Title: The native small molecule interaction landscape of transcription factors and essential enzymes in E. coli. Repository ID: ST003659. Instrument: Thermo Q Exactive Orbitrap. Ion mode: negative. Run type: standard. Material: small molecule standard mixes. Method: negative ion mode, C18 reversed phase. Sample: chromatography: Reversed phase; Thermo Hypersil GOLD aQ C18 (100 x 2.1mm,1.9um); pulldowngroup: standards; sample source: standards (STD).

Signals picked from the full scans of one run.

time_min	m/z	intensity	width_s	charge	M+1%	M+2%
3.14	398.844	1.6e4	20	-	-	-
3.14	168.997	1.5e4	30	-	-	-
3.14	346.902	1.5e4	30	-	-	-
3.14	424.844	1.3e4	14	-	-	-
3.14	542.805	1.3e4	11	-	-	-
3.14	255.033	1.2e4	140	-	-	-
3.14	454.843	1.2e4	11	-	-	-
3.14	339.145	1.2e4	32	-	-	-
3.14	202.970	1.2e4	11	-	-	-
3.14	156.895	1.1e4	17	-	-	-
3.14	303.145	1.1e4	55	-	-	-
3.14	399.166	1.0e4	13	-	-	-
3.14	235.995	9.5e3	13	-	-	-
3.14	208.990	8.8e3	11	-	-	-
3.14	163.987	8.8e3	26	-	-	-
3.15	422.871	4.1e4	84	1	23	-
3.15	211.097	3.7e4	22	-	-	-
3.15	283.119	2.0e4	57	-	-	-
3.15	476.860	1.8e4	14	-	-	-
3.15	552.828	1.8e4	16	-	-	-
3.15	506.797	1.6e4	15	-	-	-
3.15	522.829	1.4e4	11	-	-	-
3.15	526.829	1.3e4	14	-	-	-
3.15	277.922	1.1e4	14	-	-	-
3.15	284.856	9.8e3	12	-	-	-
3.15	242.930	9.7e3	106	-	-	-
3.15	174.894	9.5e3	76	-	-	-
3.15	235.137	9.3e3	7	-	-	-
3.17	292.913	3.1e4	75	-	-	-
3.17	470.820	2.3e4	16	-	-	-
3.17	214.909	2.3e4	153	-	-	-
3.17	231.123	2.1e4	30	-	-	-
3.17	568.806	2.0e4	20	-	-	-
3.17	452.864	1.7e4	57	-	-	-
3.17	361.150	1.4e4	43	-	-	-
3.17	600.779	1.3e4	13	-	-	-
3.17	496.807	1.1e4	12	-	-	-
3.17	231.087	9.6e3	11	-	-	-
3.17	463.255	9.4e3	8	-	-	-
3.17	259.013	9.3e3	72	-	-	-
3.17	274.957	8.9e3	12	-	-	-
3.19	268.886	4.6e4	94	-	-	-
3.19	296.882	3.0e4	82	-	-	-
3.21	454.856	1.5e4	15	-	-	-
3.21	221.851	1.1e4	93	-	-	-
3.21	190.851	9.8e3	14	-	-	-
3.21	371.891	9.0e3	6	-	-	-
3.21	291.031	8.9e3	4	-	-	-
3.23	502.860	1.5e4	36	-	-	-
3.23	444.865	1.5e4	15	-	-	-
3.23	369.174	1.4e4	56	-	-	-
3.23	299.113	1.0e4	63	-	-	-
3.24	210.904	1.3e4	87	-	-	-
3.24	181.086	9.5e3	10	-	-	-
3.24	228.871	9.3e3	6	-	-	-
3.24	160.938	8.1e3	11	-	-	-
3.26	169.086	2.2e4	81	-	-	-
3.26	155.865	2.0e4	123	-	-	-
3.26	267.124	1.7e4	52	-	-	-
3.26	178.017	1.0e4	12	-	-	-
3.28	359.015	5.6e4	7	-	-	-
3.28	348.993	5.3e4	7	-	-	-
3.28	424.975	4.6e4	7	-	-	-
3.28	408.997	4.1e4	6	-	-	-
3.28	364.963	3.9e4	7	-	-	-
3.28	333.016	2.4e4	6	-	-	-
3.28	504.950	2.1e4	6	-	-	-
3.28	453.141	2.0e4	7	-	-	-
3.28	492.963	1.8e4	7	-	-	-
3.28	508.926	1.7e4	6	-	-	-
3.28	371.153	1.7e4	38	-	-	-
3.28	320.998	1.6e4	7	-	-	-
3.28	221.910	1.4e4	129	-	-	-
3.28	179.014	1.4e4	46	-	-	-
3.28	205.086	1.2e4	9	-	-	-
3.30	445.070	5.9e4	4	-	-	-
3.30	313.022	5.5e4	7	-	-	-
3.30	279.039	4.7e4	7	-	-	-
3.30	295.017	4.2e4	8	-	-	-
3.30	237.002	3.5e4	7	-	-	-
3.30	249.027	3.1e4	7	-	-	-
3.30	261.007	2.1e4	4	-	-	-
3.30	299.136	2.1e4	4	-	-	-
3.30	401.182	1.9e4	70	-	-	-
3.30	357.156	1.8e4	74	-	-	-
3.30	586.902	1.6e4	8	-	-	-
3.30	351.053	1.5e4	6	-	-	-
3.30	297.012	1.5e4	4	-	-	-
3.30	166.937	1.4e4	12	-	-	-
3.32	477.039	6.5e4	6	-	-	-
3.32	415.069	3.7e4	4	-	-	-
3.32	253.050	3.2e4	4	-	-	-
3.32	331.104	2.8e4	4	-	-	-
3.32	359.171	2.7e4	106	-	-	-
3.32	153.868	2.6e4	140	-	-	-
3.32	252.137	2.5e4	4	-	-	-
3.32	215.024	2.4e4	7	-	-	-
3.32	317.056	1.9e4	6	-	-	-
3.32	265.003	1.9e4	13	-	-	-
3.32	328.982	1.3e4	6	-	-	-
3.32	258.942	1.3e4	5	-	-	-
3.32	536.919	1.1e4	5	-	-	-
3.32	191.015	1.0e4	15	-	-	-
3.32	349.187	9.4e3	12	-	-	-
3.34	265.944	5.0e4	7	-	-	-
3.34	380.962	4.8e4	8	-	-	-
3.34	281.122	4.6e4	12	-	-	-
3.34	205.003	4.5e4	8	-	-	-
3.34	509.008	4.3e4	5	-	-	-
3.34	326.986	4.1e4	9	-	-	-
3.34	280.996	3.5e4	7	-	-	-
3.34	369.021	3.1e4	4	-	-	-
3.34	193.086	2.9e4	10	-	-	-
3.34	317.079	2.9e4	4	-	-	-
3.34	341.001	2.3e4	9	-	-	-
3.34	267.941	2.1e4	4	-	-	-
3.34	316.995	2.0e4	8	-	-	-
3.34	238.979	2.0e4	5	-	-	-
3.34	253.030	1.9e4	7	-	-	-
3.34	342.957	1.9e4	7	-	-	-
3.34	258.143	1.8e4	15	-	-	-
3.34	256.945	1.7e4	8	-	-	-
3.34	364.984	1.7e4	7	-	-	-
3.34	292.976	1.7e4	6	-	-	-
3.34	239.165	1.6e4	18	-	-	-
3.34	250.996	1.4e4	6	-	-	-
3.34	251.004	1.3e4	6	-	-	-
3.34	362.989	1.3e4	4	-	-	-
3.34	246.970	1.2e4	4	-	-	-
3.34	269.049	1.1e4	11	-	-	-
3.36	249.153	5.8e4	12	-	-	-
3.36	390.983	5.1e4	8	1	21	-
3.36	311.008	5.1e4	9	-	-	-
3.36	456.944	4.3e4	9	-	-	-
3.36	396.932	4.2e4	9	-	-	-
3.36	440.966	4.1e4	9	-	-	-
3.36	167.107	3.8e4	4	-	-	-
3.36	269.071	3.8e4	5	-	-	-
3.36	300.099	3.0e4	65	-	-	-
3.36	447.038	3.0e4	4	-	-	-
3.36	245.139	2.9e4	26	-	-	-
3.36	253.107	2.4e4	11	-	-	-
3.36	524.932	2.1e4	8	-	-	-
3.36	305.048	2.0e4	10	-	-	-
3.36	233.030	1.9e4	7	-	-	-
3.36	368.937	1.7e4	8	-	-	-
3.36	510.919	1.7e4	7	-	-	-
3.36	474.948	1.7e4	8	-	-	-
3.36	207.000	1.6e4	6	-	-	-
3.36	383.171	1.2e4	47	-	-	-
3.37	369.155	1.3e4	38	-	-	-
3.37	379.197	1.2e4	23	-	-	-
3.37	229.942	1.0e4	5	-	-	-
3.41	165.055	2.9e4	13	-	-	-
3.41	153.091	9.5e3	4	-	-	-
3.43	361.187	1.5e4	62	-	-	-
3.43	453.234	1.2e4	26	-	-	-
3.43	194.926	1.2e4	9	-	-	-
3.43	355.898	9.8e3	9	-	-	-
3.45	187.060	1.9e4	4	-	-	-
3.45	228.132	1.3e4	22	-	-	-
3.45	424.844	1.0e4	7	-	-	-
3.47	351.040	3.0e4	11	-	-	-
3.47	343.159	1.4e4	10	-	-	-
3.47	437.240	1.3e4	8	-	-	-
3.47	197.027	1.0e4	79	-	-	-
3.47	377.218	9.0e3	6	-	-	-
3.48	353.179	3.4e4	11	-	-	-
3.48	203.128	2.5e4	10	-	-	-
3.48	177.091	1.7e4	19	-	-	-
3.48	428.820	1.6e4	25	-	-	-
3.48	384.864	1.0e4	11	-	-	-
3.48	409.165	1.0e4	7	-	-	-
3.48	231.087	9.1e3	4	-	-	-
3.50	454.821	1.2e4	14	-	-	-
3.52	271.155	5.3e4	18	-	-	-
3.52	297.171	2.8e4	19	-	-	-
3.52	470.820	1.5e4	24	-	-	-
3.54	231.160	1.8e4	21	-	-	-
3.54	311.925	1.4e4	25	-	-	-
3.54	431.192	1.3e4	22	-	-	-
3.54	210.904	1.2e4	13	-	-	-
3.54	413.182	1.2e4	41	-	-	-
3.54	306.910	1.1e4	24	-	-	-
3.54	259.013	1.1e4	14	-	-	-
3.54	326.893	1.1e4	9	-	-	-
3.56	418.894	4.8e4	28	-	-	-
3.56	240.932	4.3e4	197	-	-	-
3.56	209.118	3.8e4	7	-	-	-
3.56	210.958	3.4e4	159	-	-	-
3.56	373.573	3.1e4	68	-	-	-
3.56	499.938	3.1e4	13	-	-	-
3.56	290.934	2.8e4	30	-	-	-
3.56	267.046	2.5e4	6	-	-	-
3.56	452.865	2.1e4	25	-	-	-
3.56	282.907	1.9e4	83	-	-	-
3.56	336.920	1.3e4	23	-	-	-
3.56	270.049	1.3e4	4	-	-	-
3.56	424.868	1.2e4	17	-	-	-
3.56	200.880	1.1e4	20	-	-	-
3.58	506.836	4.5e4	25	-	-	-
3.58	344.867	3.7e4	28	-	-	-
3.58	372.901	3.1e4	23	-	-	-
3.58	197.154	2.7e4	8	-	-	-
3.58	328.890	2.3e4	28	-	-	-
3.58	390.895	1.9e4	22	-	-	-
3.58	476.860	1.9e4	24	-	-	-
3.58	454.856	1.7e4	23	-	-	-
3.58	177.844	1.7e4	76	-	-	-
3.58	440.844	1.5e4	25	-	-	-
3.58	229.882	1.5e4	70	-	-	-
3.58	323.150	1.4e4	19	-	-	-
3.58	252.908	1.2e4	13	-	-	-
3.58	469.905	1.1e4	9	-	-	-
3.58	428.888	1.1e4	13	-	-	-
3.58	348.884	1.0e4	10	-	-	-
3.60	437.967	2.2e4	11	-	-	-
3.60	500.849	2.0e4	23	-	-	-
3.60	287.150	1.9e4	81	-	-	-
3.60	238.900	1.8e4	124	-	-	-
3.60	552.828	1.4e4	23	-	-	-
3.60	388.864	1.4e4	21	-	-	-
3.60	390.860	1.4e4	40	-	-	-
3.60	427.939	1.2e4	7	-	-	-
3.61	270.926	1.7e4	48	-	-	-
3.61	520.852	1.6e4	20	-	-	-
3.61	491.250	1.3e4	14	-	-	-
3.61	376.840	1.2e4	19	-	-	-
3.61	150.947	1.1e4	12	-	-	-
3.61	225.059	1.0e4	10	-	-	-
3.63	212.074	4.4e4	8	-	-	-
3.63	283.137	2.6e4	11	-	-	-
3.63	375.202	2.5e4	72	-	-	-
3.63	368.912	2.4e4	28	-	-	-
3.63	352.934	2.3e4	25	-	-	-
3.63	346.902	1.9e4	24	-	-	-
3.63	346.864	1.5e4	22	-	-	-
3.63	353.161	1.4e4	54	-	-	-
3.63	165.018	1.1e4	4	-	-	-
3.65	197.060	4.0e4	7	-	-	-
3.65	331.071	3.5e4	7	-	-	-
3.65	522.829	1.8e4	18	-	-	-
3.65	568.807	1.6e4	22	-	-	-
3.65	159.008	1.4e4	17	-	-	-
3.65	440.889	1.4e4	19	-	-	-
3.65	467.250	1.3e4	14	-	-	-
3.65	344.907	1.3e4	20	-	-	-
3.65	289.166	1.2e4	7	-	-	-
3.67	340.916	3.3e4	28	-	-	-
3.67	197.118	2.6e4	37	-	-	-
3.67	490.858	2.3e4	26	-	-	-
3.67	312.113	2.2e4	4	-	-	-
3.67	187.939	2.1e4	101	-	-	-
3.67	156.051	2.0e4	45	-	-	-
3.67	357.175	1.7e4	10	-	-	-
3.67	303.181	1.4e4	36	-	-	-
3.67	278.908	1.4e4	23	-	-	-
3.67	272.922	1.3e4	23	-	-	-
3.67	216.906	1.1e4	10	-	-	-
3.67	178.017	1.1e4	10	-	-	-
3.69	422.884	5.7e4	29	-	-	-
3.69	238.954	5.3e4	79	-	-	-
3.69	305.917	4.7e4	30	-	-	-
3.69	370.890	3.5e4	31	-	-	-
3.69	352.898	2.5e4	24	-	-	-
3.69	360.901	2.4e4	23	-	-	-
3.69	260.902	2.3e4	25	-	-	-
3.69	385.187	2.3e4	76	-	-	-
3.69	459.224	2.2e4	50	-	-	-
3.69	276.948	2.1e4	24	-	-	-
3.69	154.897	1.8e4	25	-	-	-
3.69	406.906	1.6e4	23	-	-	-
3.69	300.894	1.5e4	23	-	-	-
3.69	387.114	1.5e4	23	-	-	-
3.69	538.808	1.4e4	23	-	-	-
3.69	366.914	1.3e4	15	-	-	-
3.69	339.145	1.2e4	10	-	-	-
3.69	200.137	1.2e4	10	-	-	-
3.69	227.071	1.2e4	7	-	-	-
3.70	245.175	4.9e4	10	-	-	-
3.70	163.075	2.3e4	12	-	-	-
3.70	214.948	2.2e4	24	-	-	-
3.70	475.219	1.4e4	22	-	-	-
3.70	282.936	1.3e4	14	-	-	-
3.70	509.260	1.3e4	17	-	-	-
3.70	358.195	1.1e4	14	-	-	-
3.70	156.895	1.1e4	21	-	-	-
3.72	444.866	2.7e4	23	-	-	-
3.72	310.157	1.8e4	10	-	-	-
3.72	435.224	1.7e4	34	-	-	-
3.72	433.208	1.7e4	47	-	-	-
3.72	445.208	1.7e4	56	-	-	-
3.72	162.967	1.6e4	62	-	-	-
3.72	412.855	1.5e4	22	-	-	-
3.72	425.218	1.2e4	13	-	-	-
3.74	366.850	1.8e4	25	-	-	-
3.74	171.048	1.7e4	4	-	-	-
3.74	324.939	1.6e4	24	-	-	-
3.74	496.808	1.2e4	9	-	-	-
3.76	299.056	3.2e4	10	-	-	-
3.76	324.897	2.4e4	26	-	-	-
3.76	305.049	2.2e4	19	-	-	-
3.76	438.878	1.6e4	24	-	-	-
3.76	279.019	1.6e4	4	-	-	-
3.76	191.945	1.4e4	25	-	-	-
3.76	292.926	1.3e4	22	-	-	-
3.78	427.111	4.3e4	7	-	-	-
3.78	299.129	2.8e4	26	-	-	-
3.78	419.229	1.9e4	47	-	-	-
3.78	321.154	1.6e4	10	-	-	-
3.80	361.013	4.2e4	8	-	-	-
3.80	255.066	3.0e4	7	-	-	-
3.80	171.044	3.0e4	9	-	-	-
3.80	273.170	2.8e4	30	-	-	-
3.80	493.265	2.5e4	29	-	-	-
3.80	365.140	2.4e4	15	-	-	-
3.80	311.186	2.2e4	16	-	-	-
3.80	451.255	1.7e4	19	-	-	-
3.82	439.236	6.2e4	4	-	-	-
3.82	293.055	6.1e4	7	-	-	-
3.82	251.018	5.8e4	8	-	-	-
3.82	327.127	5.7e4	71	-	-	-
3.82	283.155	5.7e4	42	-	-	-
3.82	373.030	4.0e4	9	-	-	-
3.82	341.163	3.8e4	5	-	-	-
3.82	473.101	3.5e4	4	-	-	-
3.82	411.132	3.4e4	4	-	-	-
3.82	263.043	3.2e4	6	-	-	-
3.82	323.048	2.9e4	5	-	-	-
3.82	433.244	2.8e4	62	-	-	-
3.82	187.050	2.7e4	5	-	-	-
3.82	378.979	2.6e4	9	-	-	-
3.82	416.245	2.3e4	4	-	-	-
3.82	198.954	2.1e4	58	-	-	-
3.82	295.155	2.0e4	34	-	-	-
3.82	295.191	1.8e4	5	-	-	-
3.82	345.192	1.7e4	49	-	-	-
3.82	567.302	1.7e4	25	-	-	-
3.82	515.248	1.4e4	13	-	-	-
3.83	259.991	6.5e4	5	-	-	-
3.83	385.030	5.9e4	6	-	-	-
3.83	275.043	5.6e4	5	-	-	-
3.83	285.171	5.5e4	42	-	-	-
3.83	321.032	5.1e4	5	-	-	-
3.83	373.013	4.9e4	6	-	-	-
3.83	335.048	4.3e4	5	-	-	-
3.83	435.013	4.2e4	6	-	-	-
3.83	250.992	3.8e4	5	-	-	-
3.83	375.009	3.8e4	6	-	-	-
3.83	227.077	3.6e4	5	-	-	-
3.83	435.260	2.9e4	8	-	-	-
3.83	311.043	2.8e4	5	-	-	-
3.83	329.009	2.8e4	5	-	-	-
3.83	468.995	2.8e4	6	-	-	-
3.83	253.108	2.7e4	4	-	-	-
3.83	325.166	2.6e4	39	-	-	-
3.83	518.979	2.2e4	4	-	-	-
3.83	447.260	2.1e4	18	-	-	-
3.83	455.228	2.0e4	28	-	-	-
3.83	307.118	1.9e4	4	-	-	-
3.83	323.059	1.8e4	4	-	-	-
3.83	407.025	1.7e4	4	-	-	-
3.83	523.276	1.6e4	48	-	-	-
3.83	427.197	1.5e4	43	-	-	-
3.83	167.143	1.4e4	61	-	-	-
3.83	535.276	1.4e4	21	-	-	-
3.83	565.322	1.4e4	6	-	-	-
3.83	489.234	1.4e4	29	-	-	-
3.85	390.979	3.5e4	6	-	-	-
3.85	450.990	3.5e4	6	-	-	-
3.85	401.218	3.3e4	44	-	-	-
3.85	162.841	3.0e4	148	-	-	-
3.85	186.121	1.7e4	7	-	-	-
3.85	216.997	1.4e4	66	-	-	-
3.87	343.107	4.7e4	8	-	-	-
3.87	209.154	4.3e4	4	-	-	-
3.87	175.075	3.2e4	5	-	-	-
3.87	164.838	2.7e4	64	-	-	-
3.87	283.025	1.5e4	13	-	-	-
3.89	167.833	5.0e4	189	-	-	-
3.89	259.155	4.3e4	14	-	-	-
3.89	281.138	3.3e4	14	-	-	-
3.89	259.191	3.3e4	17	-	-	-
3.89	161.060	2.8e4	9	-	-	-
3.89	164.983	2.3e4	77	-	-	-
3.89	403.234	2.0e4	37	-	-	-
3.89	179.841	1.9e4	91	-	-	-
3.89	154.897	1.8e4	13	-	-	-
3.89	157.050	1.6e4	57	-	-	-
3.89	297.243	1.5e4	34	-	-	-
3.91	264.158	4.1e4	4	-	-	-
3.91	181.159	3.8e4	5	-	-	-
3.91	224.165	3.7e4	4	-	-	-
3.91	310.164	2.7e4	4	-	-	-
3.91	361.223	2.0e4	34	-	-	-
3.91	397.187	1.7e4	49	-	-	-
3.91	199.804	1.7e4	15	-	-	-
3.92	477.270	2.1e4	35	-	-	-
3.92	283.118	1.5e4	9	-	-	-
3.94	353.200	5.6e4	12	-	-	-
